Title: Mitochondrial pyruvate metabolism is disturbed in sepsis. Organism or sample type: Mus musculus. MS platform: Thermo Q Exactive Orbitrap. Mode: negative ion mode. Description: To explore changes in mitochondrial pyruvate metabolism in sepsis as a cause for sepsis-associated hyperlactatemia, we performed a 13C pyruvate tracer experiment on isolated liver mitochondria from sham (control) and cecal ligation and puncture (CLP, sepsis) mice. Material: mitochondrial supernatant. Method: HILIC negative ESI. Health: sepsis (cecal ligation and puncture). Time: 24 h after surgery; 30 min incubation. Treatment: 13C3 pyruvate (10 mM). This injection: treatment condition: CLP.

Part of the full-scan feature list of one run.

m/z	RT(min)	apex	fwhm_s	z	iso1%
865.576	32.05	2.0e6	244	1	65
147.030	32.05	3.8e5	13	-	-
328.284	32.06	5.9e5	14	-	-
500.406	32.06	3.3e5	59	-	-
439.317	32.07	1.8e6	14	1	26
426.369	32.07	4.7e5	24	-	-
326.268	32.09	1.3e6	14	1	21
473.359	32.09	9.5e5	17	1	30
441.369	32.10	1.6e6	17	1	27
381.347	32.10	1.6e6	16	-	-
481.400	32.12	1.4e6	16	1	33
452.337	32.12	3.4e5	22	-	-
468.416	32.13	5.8e5	66	-	-
382.350	32.13	4.0e5	16	-	-
75.009	32.15	1.3e6	2	-	-
558.401	32.16	4.2e5	15	-	-
427.353	32.17	6.0e5	32	-	-
492.380	32.17	4.2e5	21	-	-
337.320	32.18	6.0e6	14	1	22
75.009	32.18	1.3e6	4	-	-
281.247	32.19	7.0e6	15	-	-
818.587	32.19	1.9e6	37	-	-
456.416	32.20	4.5e5	34	-	-
523.375	32.21	2.3e6	21	-	-
321.253	32.21	4.4e5	16	-	-
539.370	32.22	1.0e6	18	1	34
532.385	32.22	5.1e5	15	1	35
499.330	32.23	3.1e5	17	-	-
212.070	32.24	6.0e5	7	-	-
509.359	32.24	3.2e5	25	-	-
524.378	32.25	7.2e5	18	-	-
282.251	32.26	1.3e6	14	1	9
397.342	32.26	7.8e5	21	-	-
401.337	32.27	1.2e6	47	-	-
147.030	32.27	3.1e5	6	-	-
75.009	32.28	1.3e6	12	-	-
314.268	32.30	3.4e5	13	-	-
531.474	32.32	5.9e5	19	-	-
453.369	32.34	1.2e6	50	1	31
265.227	32.34	3.7e5	23	-	-
